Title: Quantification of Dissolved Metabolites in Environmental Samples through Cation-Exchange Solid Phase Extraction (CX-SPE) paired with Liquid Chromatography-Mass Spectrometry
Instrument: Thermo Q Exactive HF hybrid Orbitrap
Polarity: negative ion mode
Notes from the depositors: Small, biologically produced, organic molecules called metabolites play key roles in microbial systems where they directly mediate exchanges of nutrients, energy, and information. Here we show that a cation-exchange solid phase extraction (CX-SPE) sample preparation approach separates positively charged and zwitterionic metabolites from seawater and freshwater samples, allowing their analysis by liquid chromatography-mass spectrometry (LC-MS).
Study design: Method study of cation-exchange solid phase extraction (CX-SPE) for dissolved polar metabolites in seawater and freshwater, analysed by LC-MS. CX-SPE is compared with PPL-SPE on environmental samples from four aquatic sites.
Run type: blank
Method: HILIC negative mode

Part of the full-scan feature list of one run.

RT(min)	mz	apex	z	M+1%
0.05	141.001	4.3e6	1	6
0.05	182.028	3.5e6	1	7
0.05	208.044	5.6e5	-	-
0.07	212.075	1.8e8	1	10
0.07	210.059	3.3e7	1	10
0.07	226.054	4.4e6	1	10
0.07	184.007	2.4e6	1	6
0.07	228.070	1.0e6	1	10
0.10	65.997	1.4e6	-	-
0.10	69.008	3.8e5	-	-
0.10	74.024	3.5e5	-	-
0.13	61.987	1.1e7	-	-
0.13	85.998	8.2e6	-	-
0.13	66.009	8.7e5	-	-
0.15	116.928	1.2e7	-	-
0.15	80.964	1.8e6	-	-
0.15	96.959	1.6e6	-	-
0.15	88.003	4.1e5	-	-
0.15	99.925	3.8e5	-	-
0.18	107.043	5.6e5	-	-
0.18	90.009	3.5e5	-	-
0.21	114.935	3.7e5	-	-
0.21	61.001	3.5e5	-	-
0.26	109.040	1.3e6	-	-
0.29	61.987	2.8e6	-	-
0.44	86.024	5.7e5	-	-
0.44	107.043	5.1e5	-	-
0.53	106.040	1.6e7	1	5
0.53	107.035	2.1e6	1	4
0.53	83.024	1.8e6	1	3
0.53	65.013	1.8e6	1	3
0.53	109.040	1.8e6	1	6
0.53	91.029	1.7e6	1	6
0.53	132.056	1.3e6	1	7
0.53	82.040	1.2e6	1	3
0.53	92.024	1.0e6	1	4
0.53	145.051	9.3e5	1	8
0.53	120.056	9.2e5	-	-
0.53	121.051	8.3e5	-	-
0.53	105.045	7.2e5	-	-
0.53	130.040	7.1e5	-	-
0.53	133.051	6.9e5	-	-
0.53	81.045	6.6e5	-	-
0.53	68.013	6.2e5	-	-
0.53	136.051	6.1e5	1	7
0.53	163.062	5.8e5	1	7
0.53	148.051	5.7e5	1	10
0.53	131.035	5.3e5	1	8
0.53	159.067	5.2e5	1	9
0.53	157.051	5.1e5	-	-
0.53	147.067	4.9e5	1	9
0.53	118.040	4.8e5	-	-
0.53	122.035	4.5e5	-	-
0.53	124.051	4.5e5	-	-
0.53	123.055	4.5e5	-	-
0.53	110.035	4.4e5	-	-
0.53	66.009	4.3e5	-	-
0.53	186.078	4.3e5	1	11
0.53	134.035	4.1e5	-	-
0.53	150.067	4.1e5	-	-
0.53	82.029	4.1e5	-	-
0.53	95.024	3.9e5	-	-
0.53	123.067	3.4e5	-	-
0.56	96.976	3.5e5	-	-
0.88	96.976	3.5e5	-	-
1.03	96.976	3.5e5	-	-
1.22	116.928	4.6e5	-	-
1.38	239.068	2.4e6	1	11
1.38	80.964	8.0e5	-	-
1.38	238.072	7.2e5	-	-
1.39	222.077	9.5e5	1	13
1.43	293.176	7.5e5	1	21
1.43	241.145	6.1e5	1	15
1.43	213.186	6.0e5	1	14
1.43	224.056	3.7e5	1	10
1.44	199.170	1.7e7	1	13
1.44	197.154	4.5e5	1	17
1.44	326.086	3.5e5	1	21
1.47	269.140	3.8e5	-	-
1.47	237.129	3.4e5	-	-
1.49	185.154	3.3e6	1	11
1.49	255.103	1.9e6	1	18
1.49	187.133	5.1e5	1	15
1.49	281.151	3.8e5	-	-
1.50	171.138	1.7e7	1	10
1.52	253.145	1.1e6	1	14
1.52	209.155	6.3e5	-	-
1.52	210.023	3.8e5	-	-
1.53	61.987	2.9e6	-	-
1.53	253.087	1.3e6	1	16
1.53	173.118	1.2e6	1	13
1.53	213.150	5.0e5	-	-
1.55	157.123	4.4e7	1	10
1.57	298.055	1.9e6	1	17
1.57	194.082	8.7e5	-	-
1.58	96.976	4.7e5	-	-
1.58	221.082	4.2e5	-	-
1.60	61.995	7.2e6	-	-
1.60	61.001	9.1e5	-	-
1.60	212.132	7.8e5	-	-
1.60	269.083	6.8e5	-	-
1.60	283.639	3.9e5	-	-
1.60	135.035	3.8e5	-	-
1.61	227.038	3.5e6	1	9
1.61	61.987	3.5e6	-	-
1.61	141.000	1.6e6	1	7
1.61	177.092	8.0e5	-	-
1.61	114.935	5.4e5	-	-
1.61	215.165	5.3e5	-	-
1.61	148.112	4.8e5	-	-
1.61	159.067	4.4e5	-	-
1.63	212.075	6.7e8	1	10
1.63	143.107	3.5e7	1	8
1.63	62.996	5.4e6	-	-
1.63	210.060	1.5e6	-	-
1.63	65.013	1.5e6	-	-
1.63	120.056	1.1e6	-	-
1.63	121.051	8.5e5	-	-
1.63	130.040	8.5e5	-	-
1.63	61.996	7.6e5	-	-
1.63	171.067	7.0e5	-	-
1.63	133.051	6.8e5	-	-
1.63	212.878	6.6e5	-	-
1.63	211.276	6.1e5	-	-
1.63	256.237	4.5e5	-	-
1.63	186.078	4.3e5	-	-
1.63	144.056	4.2e5	-	-
1.63	139.006	4.1e5	-	-
1.63	147.067	3.9e5	-	-
1.63	93.008	3.9e5	-	-
1.63	169.123	3.8e5	-	-
1.63	182.009	3.6e5	-	-
1.63	172.062	3.5e5	-	-
1.64	226.054	1.6e6	1	16
1.64	198.059	5.1e5	-	-
1.64	159.102	4.2e5	-	-
1.66	210.041	4.3e6	1	13
1.66	283.265	1.5e6	-	-
1.66	183.004	1.2e6	-	-
1.66	237.125	5.3e5	-	-
1.66	377.143	4.8e5	-	-
1.66	246.057	3.5e5	-	-
1.67	213.023	2.1e6	1	9
1.67	61.001	6.6e5	-	-
1.67	163.076	5.4e5	-	-
1.67	185.118	4.6e5	-	-
1.69	171.102	9.1e5	-	-
1.70	165.040	3.6e5	-	-
1.72	241.018	9.1e5	-	-
1.72	181.007	5.8e5	-	-
1.72	227.071	4.2e5	-	-
1.72	207.081	4.0e5	-	-
1.73	228.070	3.6e6	1	11
1.73	200.997	1.4e6	-	-
1.75	242.176	5.3e5	-	-
1.76	129.091	1.4e7	1	8
1.76	130.040	6.0e5	-	-
1.76	118.040	4.9e5	-	-
1.76	96.976	4.9e5	-	-
1.79	173.118	1.8e6	1	12
1.79	145.086	5.0e5	-	-
1.82	181.991	1.6e7	1	7
1.87	149.060	1.1e6	1	10
1.89	106.040	1.0e7	1	5
1.89	132.056	9.2e5	-	-
1.89	145.051	5.5e5	-	-
1.89	121.051	5.5e5	-	-
1.90	112.985	9.0e5	-	-
1.92	139.021	3.5e5	-	-
1.93	184.007	6.7e6	1	7
1.93	184.991	5.0e5	-	-
1.95	117.091	3.9e5	-	-
1.96	165.055	7.0e6	-	-
1.96	155.071	4.6e5	-	-
1.96	114.935	4.1e5	-	-
1.96	66.009	3.6e5	-	-
1.96	242.049	3.4e5	-	-
1.98	156.012	2.8e7	1	7
1.98	166.014	9.7e5	-	-
1.98	183.102	8.5e5	1	8
1.98	93.034	5.6e5	-	-
1.98	92.049	5.3e5	-	-
1.99	199.007	1.2e8	1	8
1.99	115.075	1.1e8	1	6
1.99	255.233	2.3e6	-	-
1.99	205.160	5.3e5	-	-
1.99	135.044	4.4e5	-	-
1.99	148.070	4.1e5	-	-
1.99	220.989	3.9e5	-	-
2.01	137.024	5.1e5	-	-
2.01	149.076	3.5e5	-	-
2.03	159.102	2.0e6	1	8
2.06	138.019	1.1e6	-	-
2.09	131.070	4.9e5	-	-
2.09	169.066	4.0e5	-	-
2.13	184.991	3.5e7	1	8
2.13	157.086	5.7e5	-	-
2.13	114.935	3.6e5	-	-
2.15	135.044	6.1e5	-	-
2.15	173.118	5.9e5	1	12
